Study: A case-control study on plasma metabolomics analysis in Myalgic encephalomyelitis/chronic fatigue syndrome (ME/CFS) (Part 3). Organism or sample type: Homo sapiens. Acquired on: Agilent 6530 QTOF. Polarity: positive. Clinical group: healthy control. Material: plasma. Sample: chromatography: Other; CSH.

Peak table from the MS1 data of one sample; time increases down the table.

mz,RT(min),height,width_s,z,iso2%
796.542,5.07,8.0e3,4,-,-
763.593,5.07,7.8e3,4,-,-
629.548,5.07,6.1e3,5,1,-
1568.590,5.07,5.2e3,4,-,-
1188.306,5.07,4.3e3,5,2,-
875.664,5.07,3.8e3,8,-,-
1527.120,5.07,3.4e3,5,2,-
1536.105,5.07,3.4e3,6,-,-
1648.116,5.07,2.5e3,3,-,-
1190.813,5.07,2.4e3,4,-,-
1597.561,5.07,2.4e3,3,2,-
1600.091,5.07,2.3e3,3,-,-
842.530,5.07,2.3e3,2,-,-
1596.078,5.08,6.5e3,5,1,98
1565.582,5.08,3.1e3,2,-,-
1597.583,5.08,2.8e3,4,2,-
889.689,5.08,2.3e3,6,-,-
1522.116,5.09,5.3e3,6,-,-
1497.132,5.09,2.8e3,4,-,-
889.577,5.10,3.4e3,3,-,-
1565.616,5.10,2.9e3,3,-,-
1190.308,5.10,2.9e3,5,-,-
1529.612,5.10,2.8e3,2,-,-
876.661,5.10,2.6e3,7,-,-
1580.577,5.10,2.5e3,4,-,-
1581.608,5.10,2.4e3,6,-,-
1498.089,5.11,9.4e3,3,1,-
1640.998,5.11,8.8e3,7,1,-
1540.612,5.11,7.4e3,2,-,-
739.574,5.11,7.1e3,5,-,-
1579.142,5.11,5.5e3,10,-,-
1551.618,5.11,5.5e3,3,1,58
1643.997,5.11,5.3e3,7,1,-
1501.144,5.11,5.0e3,5,1,-
178.119,5.11,3.2e3,3,-,-
1624.093,5.11,2.8e3,3,-,-
1172.335,5.11,6.1e3,3,2,-
370.364,5.11,5.7e3,4,-,-
255.233,5.11,4.7e3,3,-,-
924.269,5.11,4.4e3,4,1,65
1185.833,5.11,3.8e3,6,-,-
730.574,5.11,3.7e3,9,-,-
1575.150,5.11,3.5e3,3,-,-
1201.817,5.11,3.0e3,4,-,-
1186.336,5.11,2.3e3,3,-,-
788.594,5.12,8.1e3,5,-,-
794.058,5.12,5.7e3,4,-,-
822.575,5.12,5.2e3,8,-,-
1547.136,5.12,4.0e3,6,-,-
206.092,5.12,3.5e3,12,-,-
151.099,5.12,3.1e3,5,-,-
1524.105,5.12,3.0e3,5,-,-
690.544,5.12,2.6e3,4,-,-
1667.008,5.13,6.5e3,5,1,103
586.440,5.13,4.9e3,3,-,-
138.127,5.13,3.6e3,4,-,-
165.113,5.13,3.4e3,16,-,-
896.466,5.13,2.3e3,8,-,-
1632.128,5.14,5.1e3,4,1,46
896.476,5.14,2.4e3,4,-,-
214.091,5.14,2.4e3,5,-,-
694.494,5.15,5.4e3,4,1,-
381.282,5.15,3.5e3,2,-,-
687.556,5.15,3.4e3,5,1,-
708.514,5.15,2.9e3,5,-,-
1072.831,5.15,2.5e3,4,-,-
1602.129,5.15,2.4e3,3,-,-
1261.377,5.15,2.3e3,3,-,-
864.524,5.15,1.1e4,11,1,46
673.542,5.15,8.2e3,4,1,-
814.572,5.15,3.9e3,3,-,-
352.248,5.15,3.8e3,13,-,-
1287.393,5.15,3.2e3,11,-,-
607.392,5.15,2.7e3,3,-,-
1601.151,5.15,2.5e3,6,-,-
860.615,5.15,2.3e3,4,-,-
922.487,5.16,3.8e3,9,-,-
1262.367,5.16,3.3e3,3,-,-
136.067,5.16,3.3e3,7,-,-
214.191,5.17,5.4e3,8,-,-
205.189,5.17,4.4e3,10,-,-
413.267,5.17,3.9e3,7,-,-
200.073,5.17,3.7e3,8,-,-
524.880,5.17,3.4e3,16,-,-
867.518,5.17,2.4e3,5,-,-
547.925,5.18,8.2e3,126,-,-
721.560,5.18,4.6e3,10,-,-
1694.029,5.18,4.3e3,8,-,-
228.105,5.18,4.1e3,16,-,-
870.700,5.18,3.7e3,4,-,-
592.956,5.18,3.2e3,7,1,-
381.287,5.18,2.8e3,2,-,-
272.260,5.18,2.6e3,4,-,-
596.604,5.18,2.4e3,3,-,-
188.054,5.19,8.6e3,4,-,-
228.208,5.19,6.1e3,9,-,-
1605.156,5.19,3.7e3,8,-,-
1600.157,5.19,3.2e3,7,-,-
886.584,5.19,3.1e3,3,-,-
1289.387,5.19,2.5e3,10,-,-
338.092,5.19,2.4e3,4,-,-
1524.130,5.20,8.5e3,5,1,61
1616.155,5.20,6.4e3,7,1,76
1581.158,5.20,6.3e3,8,-,-
230.141,5.20,4.3e3,6,-,-
634.503,5.20,4.2e3,6,1,-
866.623,5.20,4.0e3,6,1,-
239.150,5.20,3.5e3,7,-,-
606.974,5.20,3.3e3,12,1,-
888.526,5.20,3.2e3,5,1,-
445.365,5.20,7.9e3,5,1,-
435.321,5.20,4.0e3,23,-,-
151.096,5.20,3.3e3,22,-,-
1562.144,5.20,3.0e3,6,1,-
748.038,5.20,2.6e3,38,-,-
283.265,5.20,2.4e3,4,-,-
1574.146,5.21,1.0e4,4,1,-
743.603,5.21,5.7e3,4,1,-
1602.171,5.21,5.2e3,6,1,95
1554.143,5.21,4.9e3,10,1,-
840.570,5.21,2.5e3,3,-,-
308.206,5.21,2.4e3,12,-,-
967.411,5.21,2.3e3,11,-,-
1565.142,5.21,2.3e3,6,-,-
822.594,5.22,5.6e3,4,-,-
891.531,5.22,2.4e3,8,-,-
1532.132,5.23,1.0e4,4,1,41
789.563,5.23,6.8e3,7,-,-
267.255,5.23,5.0e3,6,-,-
692.555,5.23,3.4e3,6,-,-
1632.114,5.23,2.9e3,6,-,-
1675.017,5.23,2.7e3,8,1,106
1614.137,5.23,2.6e3,4,1,-
1512.124,5.23,2.3e3,3,1,78
432.387,5.24,6.9e3,4,-,-
1530.139,5.24,6.6e3,5,1,-
178.122,5.24,4.7e3,11,-,-
1695.028,5.24,4.5e3,9,1,72
824.625,5.24,4.2e3,5,1,-
1693.022,5.24,4.2e3,10,-,-
924.481,5.24,3.7e3,10,1,-
480.395,5.24,3.7e3,20,-,-
1614.111,5.24,3.4e3,2,1,-
381.279,5.24,3.3e3,4,-,-
219.207,5.24,3.1e3,10,-,-
1607.155,5.24,2.4e3,6,-,-
368.270,5.24,2.4e3,8,-,-
1576.160,5.25,1.0e4,10,1,-
1580.157,5.25,6.9e3,7,-,-
1596.173,5.25,5.2e3,6,1,-
303.307,5.25,4.9e3,47,-,-
1582.153,5.25,4.8e3,5,-,-
890.539,5.25,4.5e3,12,-,-
824.612,5.25,4.2e3,9,1,-
464.378,5.25,4.0e3,24,1,-
559.948,5.25,3.7e3,11,-,-
1098.844,5.25,2.9e3,10,-,-
629.546,5.25,2.4e3,2,-,-
804.582,5.25,4.1e3,3,-,-
1556.150,5.26,5.1e3,5,1,99
552.433,5.26,4.6e3,6,-,-
814.572,5.26,4.1e3,5,1,-
1288.394,5.26,3.8e3,11,-,-
544.922,5.26,2.6e3,30,-,-
1286.396,5.27,4.5e3,11,-,-
799.592,5.27,3.2e3,10,-,-
162.118,5.27,2.5e3,7,-,-
1560.151,5.27,2.4e3,7,-,-
909.447,5.28,4.9e3,4,1,85
775.561,5.29,7.7e3,4,-,-
240.227,5.29,7.2e3,17,-,-
909.454,5.29,4.1e3,10,1,101
230.139,5.29,3.7e3,4,-,-
553.434,5.29,3.0e3,6,-,-
200.076,5.29,2.7e3,2,-,-
214.089,5.29,2.6e3,10,-,-
923.486,5.29,2.3e3,10,-,-
253.239,5.30,1.1e4,24,-,-
413.265,5.30,3.8e3,10,-,-
228.208,5.30,7.0e3,13,-,-
300.148,5.30,5.9e3,20,-,-
275.276,5.30,4.5e3,40,-,-
350.252,5.30,3.5e3,7,-,-
844.623,5.30,3.2e3,4,1,-
512.501,5.30,2.7e3,13,-,-
269.246,5.30,2.3e3,6,-,-
300.290,5.31,4.2e3,6,-,-
206.090,5.31,3.1e3,5,-,-
426.201,5.32,3.6e3,15,-,-
895.456,5.32,2.3e3,3,-,-
822.603,5.33,8.9e3,11,1,-
718.575,5.33,8.5e3,11,1,28
197.177,5.33,6.0e3,20,-,-
1270.399,5.33,3.5e3,5,1,92
548.931,5.33,3.1e3,6,-,-
909.469,5.33,2.7e3,4,-,-
559.946,5.34,5.1e3,7,-,-
300.287,5.34,4.9e3,45,-,-
1510.149,5.34,3.7e3,5,1,-
350.261,5.34,3.6e3,8,-,-
790.572,5.35,8.2e3,8,1,-
764.559,5.35,7.0e3,8,-,-
255.234,5.35,5.9e3,23,-,-
826.640,5.35,5.1e3,7,1,-
453.229,5.35,3.9e3,15,-,-
338.095,5.35,3.8e3,7,-,-
893.454,5.35,3.4e3,5,1,-
751.548,5.35,3.3e3,6,-,-
801.624,5.35,2.5e3,9,-,-
276.197,5.35,2.5e3,12,-,-
242.121,5.35,3.9e3,15,-,-
200.075,5.35,3.8e3,2,-,-
258.099,5.35,3.7e3,19,-,-
606.548,5.35,3.2e3,5,-,-
165.115,5.35,3.1e3,4,-,-
219.207,5.35,2.9e3,4,-,-
848.536,5.36,4.2e3,7,1,-
874.549,5.36,3.0e3,8,-,-
302.146,5.36,2.9e3,13,-,-
897.455,5.36,2.8e3,6,-,-
1536.160,5.37,6.3e3,6,1,-
765.561,5.37,3.4e3,9,-,-
830.638,5.37,3.1e3,5,-,-
816.588,5.38,7.5e3,6,1,-
214.193,5.38,7.2e3,19,-,-
205.189,5.38,4.6e3,9,-,-
566.946,5.38,4.0e3,11,-,-
413.270,5.38,3.5e3,7,-,-
605.549,5.39,6.7e3,5,-,-
1562.179,5.39,6.4e3,5,1,58
805.572,5.39,2.5e3,3,-,-
492.404,5.40,1.1e4,18,-,-
188.056,5.40,8.6e3,24,-,-
1538.171,5.40,4.8e3,10,1,-
1576.161,5.40,3.8e3,4,1,-
1541.167,5.40,3.7e3,8,-,-
165.110,5.40,3.4e3,3,-,-
606.970,5.40,2.8e3,12,-,-
1602.174,5.40,9.2e3,4,1,93
1588.192,5.40,5.5e3,4,1,53
833.590,5.40,4.0e3,10,-,-
703.576,5.40,3.0e3,9,-,-
178.122,5.41,4.5e3,24,-,-
892.651,5.41,4.5e3,6,1,-
776.566,5.41,4.0e3,8,-,-
1192.795,5.41,2.6e3,4,-,-
368.425,5.41,2.5e3,9,-,-
545.931,5.41,2.5e3,15,-,-
1606.180,5.42,8.8e3,5,1,-
520.434,5.42,3.8e3,5,-,-
1542.176,5.42,3.6e3,4,-,-
924.014,5.42,3.2e3,77,-,-
1583.164,5.42,2.6e3,4,-,-
1565.191,5.43,6.7e3,5,1,87
914.536,5.43,5.2e3,6,1,-
138.126,5.43,4.1e3,13,-,-
199.169,5.43,2.3e3,5,-,-
1578.176,5.44,1.1e4,5,1,-
1644.185,5.44,9.2e3,4,1,63
832.585,5.44,7.0e3,7,-,-
1618.171,5.44,5.0e3,6,1,-
800.615,5.44,4.5e3,11,-,-
435.317,5.44,3.9e3,5,-,-
1592.165,5.44,3.7e3,7,1,-
1558.119,5.44,3.7e3,4,1,61
524.886,5.44,3.7e3,5,-,-
239.148,5.44,3.3e3,9,-,-
1516.171,5.44,2.7e3,2,-,-
1221.823,5.45,1.0e4,4,1,48
813.604,5.45,6.4e3,8,-,-
206.090,5.45,3.7e3,7,-,-
1476.094,5.45,3.6e3,2,-,-
1199.784,5.45,3.1e3,4,1,-
959.465,5.45,2.9e3,4,-,-
1581.176,5.45,2.7e3,7,-,-
1148.860,5.45,2.6e3,6,1,-
166.099,5.45,2.5e3,5,-,-
1236.850,5.45,5.1e3,4,1,-
1561.133,5.45,5.0e3,5,-,-
576.533,5.45,4.7e3,4,-,-
823.608,5.45,3.6e3,13,-,-
1250.879,5.45,3.6e3,4,1,-
632.526,5.45,3.6e3,9,-,-
1235.836,5.45,3.2e3,4,-,-
961.469,5.45,2.4e3,7,-,-
1278.908,5.46,8.0e3,4,1,48
860.615,5.46,7.1e3,5,1,-
165.113,5.46,3.7e3,17,-,-
806.587,5.47,7.7e3,11,1,-
1501.085,5.47,5.9e3,4,-,-
666.602,5.47,5.6e3,10,1,-
1547.074,5.47,4.1e3,2,1,-
562.518,5.47,3.9e3,4,1,-
352.248,5.47,3.4e3,18,-,-
542.536,5.47,3.4e3,7,-,-
1524.076,5.48,1.1e4,3,1,-
380.279,5.48,9.9e3,27,1,-
236.166,5.48,6.4e3,22,-,-
747.591,5.48,4.9e3,4,-,-
1468.129,5.48,4.5e3,4,1,-
230.141,5.48,4.0e3,11,-,-
1478.142,5.48,3.8e3,5,1,-
239.152,5.48,2.9e3,8,-,-
1493.133,5.48,2.3e3,6,-,-
822.616,5.49,7.8e3,4,-,-
1507.104,5.49,6.6e3,3,1,56
1546.107,5.49,5.9e3,3,-,-
240.226,5.49,5.0e3,7,-,-
258.100,5.49,3.9e3,33,-,-
853.479,5.49,3.8e3,6,-,-
854.471,5.49,2.3e3,3,-,-
1505.135,5.50,9.8e3,4,1,-
197.173,5.50,3.7e3,5,-,-
885.460,5.50,3.7e3,4,1,-
1491.168,5.50,3.6e3,3,1,-
533.900,5.50,3.3e3,7,-,-
200.076,5.50,3.1e3,8,-,-
548.923,5.50,3.1e3,34,-,-
242.226,5.50,2.9e3,3,-,-
1491.181,5.50,3.3e3,3,-,-
136.065,5.50,2.7e3,6,-,-
1074.847,5.51,4.3e3,4,1,-
730.568,5.51,3.0e3,7,-,-
765.572,5.52,3.3e3,4,-,-
153.136,5.52,2.8e3,5,-,-
1528.158,5.53,8.8e3,5,1,-
1555.157,5.53,8.5e3,7,1,-
1558.156,5.53,6.6e3,7,1,-
1540.162,5.53,5.0e3,5,1,-
1536.117,5.53,4.2e3,6,-,-
566.942,5.53,4.2e3,12,-,-
867.535,5.53,2.3e3,4,-,-
799.602,5.54,1.1e4,13,1,-
1645.028,5.54,1.1e4,4,1,102
819.635,5.54,1.1e4,5,-,-
1517.181,5.54,1.0e4,4,1,88
783.069,5.54,9.9e3,3,-,-
1162.357,5.54,6.4e3,3,2,-
779.599,5.54,6.2e3,6,-,-
1510.117,5.54,5.6e3,7,-,-
1649.028,5.54,5.3e3,3,-,-
1531.639,5.54,4.9e3,3,1,-
1516.140,5.54,4.5e3,5,-,-
230.137,5.54,4.1e3,2,-,-
898.481,5.54,3.9e3,3,1,-
592.951,5.54,3.1e3,18,-,-
1543.643,5.54,3.1e3,4,1,-
518.885,5.54,3.0e3,7,-,-
706.569,5.54,2.5e3,4,-,-
762.958,5.55,8.4e3,3,-,-
877.678,5.55,4.3e3,5,1,-
772.075,5.55,4.2e3,6,-,-
765.597,5.55,4.0e3,5,-,-
1282.451,5.55,3.8e3,4,1,-
862.624,5.55,3.6e3,7,-,-
930.607,5.55,2.9e3,5,-,-
828.612,5.55,7.6e3,6,-,-
1601.122,5.55,5.0e3,4,-,-
1460.106,5.55,3.4e3,3,1,-
352.256,5.55,2.9e3,4,-,-
1537.120,5.55,2.7e3,4,-,-
1554.166,5.56,7.3e3,9,-,-
1552.133,5.56,5.3e3,4,1,-
1560.162,5.56,4.3e3,2,-,-
1191.833,5.56,3.2e3,4,2,-
746.577,5.57,8.8e3,4,-,-
1567.652,5.57,4.5e3,2,2,-
1556.654,5.57,4.3e3,3,2,-
1561.143,5.57,4.0e3,8,1,82
1651.116,5.57,3.4e3,5,-,-
742.579,5.57,3.1e3,6,-,-
1589.172,5.57,2.6e3,5,1,86
1566.157,5.57,2.6e3,7,-,-
151.094,5.57,2.6e3,5,-,-
1551.141,5.57,2.5e3,7,-,-
807.576,5.58,1.0e4,5,2,-
1187.355,5.58,6.6e3,3,2,-
1695.045,5.58,5.9e3,5,1,-
791.563,5.58,5.6e3,5,-,-
1583.152,5.58,4.8e3,6,-,-
797.083,5.58,3.9e3,3,-,-
136.069,5.58,2.7e3,5,-,-
804.591,5.58,2.5e3,7,-,-
1592.652,5.59,4.8e3,4,1,55
829.612,5.59,4.5e3,6,-,-
1608.186,5.59,4.0e3,13,1,-
524.880,5.59,3.9e3,15,-,-
1581.656,5.59,3.4e3,4,-,-
206.090,5.59,3.0e3,3,-,-
1618.654,5.59,2.9e3,4,-,-
682.539,5.59,2.3e3,5,-,-
1569.179,5.59,7.9e3,11,-,-
1212.368,5.59,4.6e3,5,2,-
1610.152,5.59,4.3e3,10,-,-
1603.146,5.59,4.0e3,5,-,-
1536.131,5.59,3.2e3,4,-,-
272.261,5.59,3.1e3,11,-,-
1579.169,5.59,2.7e3,8,-,-
1200.875,5.59,2.5e3,2,-,-
1617.169,5.59,2.4e3,4,2,-
